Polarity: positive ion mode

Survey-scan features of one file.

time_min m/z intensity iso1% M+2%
16.85 438.388 1.2e2 - -
16.85 613.520 1.1e2 - -
16.85 415.300 8.7e1 - -
16.85 512.511 8.3e1 - -
16.85 466.426 7.8e1 - -
16.85 453.399 7.6e1 - -
16.85 744.582 6.8e1 71 -
16.85 502.412 6.7e1 - -
16.85 457.344 6.5e1 - -
16.85 500.411 5.6e1 - -
16.85 740.645 5.6e1 - -
16.85 803.580 4.6e1 - -
16.85 182.188 3.3e1 - -
16.86 702.552 1.1e2 - -
16.86 505.435 9.4e1 - -
16.86 746.573 8.8e1 - -
16.86 582.597 8.6e1 - -
16.86 537.515 8.1e1 - -
16.86 476.415 6.9e1 - -
16.86 368.306 5.9e1 - -
16.86 336.294 4.7e1 - -
16.86 359.237 4.3e1 - -
16.87 437.374 9.3e1 - -
16.87 559.486 8.7e1 - -
16.87 514.437 6.7e1 - -
16.87 725.617 5.0e1 - -
16.87 688.531 4.8e1 - -
16.87 832.657 4.4e1 - -
16.87 434.377 3.9e1 - -
16.88 557.461 1.2e2 - -
16.88 631.548 1.1e2 - -
16.88 496.477 1.0e2 - -
16.88 455.379 1.0e2 - -
16.88 492.438 9.7e1 - -
16.88 478.416 9.2e1 - -
16.88 558.477 9.0e1 - -
16.88 519.457 8.9e1 - -
16.88 425.377 8.4e1 - -
16.88 583.488 6.7e1 - -
16.88 685.572 6.7e1 - -
16.88 408.363 6.6e1 - -
16.88 561.429 6.2e1 - -
16.88 367.304 6.0e1 - -
16.88 421.358 5.9e1 - -
16.88 407.329 5.4e1 - -
16.88 790.591 5.2e1 - -
16.88 688.676 4.6e1 - -
16.88 709.599 4.3e1 - -
16.88 484.490 4.3e1 - -
16.88 458.361 4.0e1 - -
16.88 427.305 3.5e1 - -
16.88 358.258 3.1e1 - -
16.89 574.514 1.2e2 - -
16.89 622.620 1.0e2 - -
16.89 599.507 1.0e2 - -
16.89 565.543 9.9e1 - -
16.89 640.559 9.5e1 - -
16.89 467.422 8.3e1 - -
16.89 669.558 6.7e1 - -
16.89 279.161 4.8e1 - -
16.89 472.380 3.9e1 - -
16.89 352.307 3.7e1 - -
16.89 835.245 3.1e1 - -
16.90 479.429 1.1e2 - -
16.90 393.315 1.0e2 - -
16.90 555.466 8.4e1 - -
16.90 663.612 6.4e1 - -
16.90 460.372 5.5e1 - -
16.90 715.580 5.3e1 - -
16.90 412.384 4.8e1 - -
16.90 389.295 4.3e1 - -
16.90 612.515 1.2e2 - -
16.90 646.615 1.1e2 - -
16.90 662.635 1.1e2 - -
16.90 493.446 9.6e1 - -
16.90 690.661 7.8e1 - -
16.90 402.291 5.5e1 - -
16.90 279.167 3.9e1 - -
16.91 441.360 1.2e2 - -
16.91 568.486 1.1e2 - -
16.91 461.380 9.2e1 - -
16.91 744.585 8.3e1 - -
16.91 471.363 6.1e1 - -
16.91 367.310 5.7e1 - -
16.91 448.386 5.4e1 - -
16.91 500.401 5.2e1 - -
16.91 833.640 3.9e1 - -
16.91 718.713 3.8e1 - -
16.92 596.609 9.7e1 - -
16.92 490.425 8.7e1 - -
16.92 434.369 4.1e1 - -
16.93 563.527 1.1e2 - -
16.93 559.479 9.6e1 - -
16.93 545.470 9.0e1 - -
16.93 670.578 9.0e1 - -
16.93 627.528 8.5e1 - -
16.93 851.258 8.5e1 87 -
16.93 477.417 7.9e1 - -
16.93 663.468 6.0e1 - -
16.93 742.616 5.8e1 - -
16.93 382.325 3.7e1 - -
16.93 791.601 3.7e1 - -
16.93 472.369 3.5e1 - -
16.94 603.534 1.1e2 - -
16.94 532.471 1.1e2 - -
16.94 465.410 9.2e1 - -
16.94 504.447 7.6e1 - -
16.94 514.420 5.4e1 - -
16.94 419.338 4.7e1 - -
16.95 700.573 1.2e2 - -
16.95 480.435 1.1e2 - -
16.95 551.525 1.1e2 - -
16.95 642.573 1.0e2 - -
16.95 568.576 9.0e1 52 -
16.95 541.444 8.0e1 - -
16.95 832.246 6.6e1 - -
16.95 557.096 5.9e1 - -
16.95 519.138 5.8e1 - -
16.95 597.620 4.5e1 - -
16.95 760.578 4.5e1 - -
16.95 550.179 9.9e1 58 -
16.95 491.421 9.0e1 - -
16.95 630.588 8.6e1 - -
16.95 407.336 6.5e1 - -
16.95 511.403 5.2e1 - -
16.95 426.395 4.8e1 - -
16.95 834.249 4.8e1 - -
16.95 322.298 4.1e1 - -
16.95 431.327 3.5e1 - -
16.96 354.290 7.2e1 - -
16.96 684.615 7.1e1 - -
16.96 541.138 5.5e1 - -
16.96 704.701 4.7e1 - -
16.96 355.294 4.4e1 - -
16.96 665.674 4.1e1 - -
16.97 537.500 1.2e2 - -
16.97 487.382 1.0e2 - -
16.97 531.454 9.9e1 - -
16.97 436.379 8.1e1 - -
16.97 517.445 7.5e1 - -
16.97 553.462 7.3e1 - -
16.97 394.334 7.1e1 - -
16.97 102.090 6.0e1 - -
16.97 569.579 5.4e1 - -
16.97 745.585 5.1e1 - -
16.97 349.297 3.7e1 - -
16.97 692.709 3.5e1 - -
16.98 612.530 1.2e2 - -
16.98 650.655 7.4e1 - -
16.98 716.566 6.9e1 - -
16.98 474.385 5.3e1 - -
16.98 833.242 5.2e1 - -
16.98 412.373 4.5e1 - -
16.98 420.350 4.2e1 - -
16.98 416.307 4.1e1 - -
16.98 427.308 3.4e1 - -
16.98 398.369 3.2e1 - -
16.99 535.494 1.1e2 - -
16.99 382.334 4.6e1 - -
17.00 632.610 1.1e2 - -
17.00 546.493 1.0e2 - -
17.00 593.586 9.5e1 - -
17.00 575.527 8.3e1 - -
17.00 688.680 5.9e1 - -
17.00 313.239 5.5e1 - -
17.00 425.221 3.7e1 - -
17.00 732.542 3.5e1 - -
17.01 648.636 1.0e2 - -
17.01 537.512 9.5e1 - -
17.01 405.314 6.4e1 - -
17.01 715.593 6.2e1 - -
17.01 642.600 6.1e1 - -
17.01 791.577 4.0e1 - -
17.01 616.470 8.6e1 - -
17.01 613.181 4.0e1 - -
17.02 367.316 6.7e1 - -
17.02 483.469 4.8e1 - -
17.02 770.624 4.5e1 - -
17.03 473.372 1.0e2 - -
17.03 685.572 1.0e2 - -
17.03 712.619 8.2e1 - -
17.03 716.228 7.4e1 - -
17.03 407.339 6.5e1 - -
17.03 906.730 3.9e1 - -
17.04 701.592 1.1e2 - -
17.04 451.398 1.0e2 - -
17.04 447.361 1.0e2 - -
17.04 539.522 9.9e1 - -
17.04 425.372 9.6e1 - -
17.04 489.341 9.3e1 - -
17.04 435.370 8.6e1 - -
17.04 746.577 7.8e1 - -
17.04 553.545 7.5e1 - -
17.04 651.641 5.5e1 - -
17.04 759.610 5.1e1 - -
17.04 704.699 4.8e1 - -
17.04 513.515 4.8e1 - -
17.05 532.469 1.2e2 - -
17.05 616.483 1.1e2 - -
17.05 521.470 1.1e2 - -
17.05 495.455 9.3e1 - -
17.05 658.630 8.3e1 - -
17.05 674.645 8.2e1 - -
17.05 504.436 7.9e1 - -
17.05 511.494 7.2e1 - -
17.05 686.559 7.2e1 - -
17.05 669.574 7.1e1 - -
17.05 474.392 6.7e1 - -
17.05 250.180 6.6e1 - -
17.05 498.497 6.0e1 - -
17.05 772.614 5.2e1 - -
17.05 921.734 5.1e1 - -
17.05 420.359 4.4e1 - -
17.05 748.561 4.2e1 - -
17.06 338.869 1.2e2 - -
17.06 613.520 1.1e2 - -
17.06 463.396 1.1e2 - -
17.06 466.417 1.1e2 - -
17.06 515.429 1.0e2 - -
17.06 568.581 9.9e1 - -
17.06 461.380 9.9e1 - -
17.06 530.451 9.7e1 - -
17.06 467.421 9.6e1 - -
17.06 423.357 9.5e1 - -
17.06 667.569 7.3e1 - -
17.06 448.377 7.3e1 - -
17.06 514.426 6.9e1 - -
17.06 352.314 6.6e1 - -
17.06 649.641 6.5e1 - -
17.06 652.549 6.4e1 - -
17.06 418.330 4.1e1 - -
17.06 641.543 9.8e1 - -
17.06 478.419 9.7e1 - -
17.06 597.502 9.4e1 - -
17.06 510.396 5.1e1 - -
17.06 691.500 4.1e1 - -
17.07 629.539 1.2e2 - -
17.07 477.412 1.1e2 - -
17.07 530.441 1.1e2 - -
17.07 544.473 9.8e1 - -
17.07 547.493 9.8e1 - -
17.07 644.507 9.4e1 - -
17.07 539.434 9.2e1 - -
17.07 788.607 6.6e1 - -
17.07 920.714 6.3e1 92 -
17.07 702.697 5.2e1 - -
17.07 195.125 4.0e1 - -
17.07 680.712 3.8e1 - -
17.08 506.460 1.2e2 - -
17.08 523.486 1.2e2 - -
17.08 670.591 1.2e2 - -
17.08 503.426 1.2e2 - -
17.08 312.325 1.1e2 - -
17.08 698.605 1.0e2 - -
17.08 450.393 1.0e2 - -
17.08 627.536 1.0e2 - -
17.08 541.457 8.2e1 - -
17.08 405.319 7.9e1 - -
17.08 790.598 7.2e1 - -
17.08 625.529 7.0e1 - -
17.08 722.604 6.7e1 - -
17.08 726.655 6.3e1 - -
17.08 497.384 5.2e1 - -
17.08 382.323 4.2e1 - -
17.08 834.239 4.0e1 - -
17.09 513.416 1.2e2 - -
17.09 455.403 1.2e2 - -
17.09 575.525 1.1e2 - -
17.09 518.452 1.1e2 - -
17.09 593.574 1.1e2 - -
17.09 703.561 1.1e2 - -
17.09 502.412 9.5e1 - -
17.09 746.573 8.8e1 - -
17.09 435.364 8.0e1 - -
17.09 554.450 7.8e1 - -
17.09 422.368 7.7e1 - -
17.09 462.393 7.7e1 - -
17.09 596.492 6.3e1 - -
17.09 497.482 6.2e1 - -
17.09 498.506 5.8e1 - -
17.09 368.316 5.3e1 - -
17.09 718.723 4.9e1 - -
17.09 760.599 4.3e1 - -
17.09 723.618 4.2e1 - -
17.10 610.615 1.2e2 - -
17.10 479.428 1.1e2 - -
17.10 464.406 1.1e2 - -
17.10 616.579 1.1e2 - -
17.10 501.407 1.0e2 - -
17.10 447.356 9.8e1 - -
17.10 439.390 9.1e1 - -
17.10 512.518 7.8e1 - -
17.10 652.671 7.2e1 - -
17.10 666.693 5.2e1 - -
17.10 382.334 4.6e1 - -
17.10 761.594 3.8e1 - -
17.11 584.495 1.2e2 - -
17.11 475.388 1.0e2 - -
17.11 569.470 9.9e1 - -
17.11 526.534 7.6e1 - -
17.11 678.684 7.5e1 - -
17.11 623.627 7.3e1 - -
17.11 367.317 6.9e1 - -
17.11 434.370 6.1e1 - -
17.11 705.517 5.6e1 - -
17.11 413.278 5.5e1 - -
17.11 612.182 5.4e1 - -
17.11 756.626 5.3e1 - -
17.12 493.441 1.2e2 - -
17.12 595.499 9.6e1 - -
17.12 443.336 9.3e1 - -
17.12 437.376 1.0e2 - -
17.12 540.542 9.9e1 - -
17.12 488.392 8.1e1 - -
17.12 471.364 7.9e1 - -
17.12 381.321 6.9e1 - -
17.12 412.377 5.8e1 - -
17.12 833.252 4.4e1 - -
17.12 832.652 4.0e1 - -
17.12 704.713 3.9e1 - -
17.13 630.590 1.1e2 - -
17.13 490.422 9.4e1 - -
17.13 429.317 9.4e1 - -
17.13 658.611 9.0e1 - -
17.13 486.392 7.0e1 - -
17.13 421.351 6.7e1 - -
17.13 448.386 6.5e1 - -
17.13 460.366 5.7e1 - -
17.13 758.605 5.2e1 - -
17.13 723.488 4.6e1 - -
17.14 527.435 1.2e2 - -
17.14 478.429 1.1e2 - -
17.14 393.319 1.0e2 - -
17.14 530.453 9.7e1 - -
17.14 539.527 9.5e1 - -
17.14 495.459 9.2e1 - -
17.14 403.300 7.7e1 - -
17.14 497.395 5.8e1 - -
17.14 369.314 5.0e1 - -
17.14 570.592 4.6e1 - -
17.15 411.359 8.2e1 - -
17.15 420.346 7.5e1 - -
17.15 697.591 7.0e1 - -
17.15 612.190 6.3e1 - -
17.15 349.290 4.9e1 - -
17.15 322.300 4.9e1 - -
17.15 352.308 4.6e1 - -
17.16 662.647 1.2e2 - -
17.16 568.474 1.0e2 - -
17.16 394.342 1.0e2 - -
17.16 530.443 1.0e2 - -
17.16 584.486 1.0e2 - -
17.16 450.399 9.8e1 - -
17.16 436.385 9.0e1 - -
17.16 489.339 8.1e1 - -
17.16 409.356 6.0e1 - -
17.16 291.256 5.8e1 - -
17.16 377.308 5.7e1 - -
17.16 752.632 4.6e1 - -
17.16 569.597 4.0e1 - -
17.16 251.185 3.7e1 - -
17.17 616.563 1.2e2 - -
17.17 532.474 1.1e2 - -
17.17 640.561 1.1e2 - -
17.17 526.527 9.5e1 - -
17.17 453.408 9.2e1 - -
17.17 630.490 7.4e1 - -
17.17 745.587 6.8e1 - -
17.17 402.297 6.6e1 - -
17.17 383.330 6.4e1 - -
17.17 717.565 5.7e1 - -
17.17 725.627 5.5e1 - -
17.17 465.411 1.1e2 - -
17.17 439.393 1.1e2 - -
17.17 558.487 1.0e2 - -
17.17 503.429 1.0e2 - -
17.17 415.303 9.9e1 - -
17.17 756.653 7.0e1 - -
17.17 704.690 5.9e1 - -
17.17 359.242 5.0e1 - -
17.17 446.320 4.8e1 - -
17.17 259.153 3.4e1 - -
17.18 599.512 1.2e2 - -
17.18 577.541 1.2e2 - -
17.18 664.661 1.0e2 - -
17.18 555.449 8.2e1 - -
17.18 354.286 6.1e1 - -
17.18 684.206 4.1e1 - -
17.18 537.162 3.7e1 - -
17.19 491.427 1.2e2 - -
17.19 631.553 1.2e2 - -
17.19 509.475 1.0e2 - -
17.19 450.395 9.7e1 - -
17.19 516.438 8.9e1 - -
17.19 712.635 8.1e1 - -
17.19 397.336 7.6e1 - -
17.19 801.632 3.6e1 - -
17.20 642.563 1.2e2 - -
17.20 568.572 1.2e2 - -
17.20 544.472 8.8e1 - -
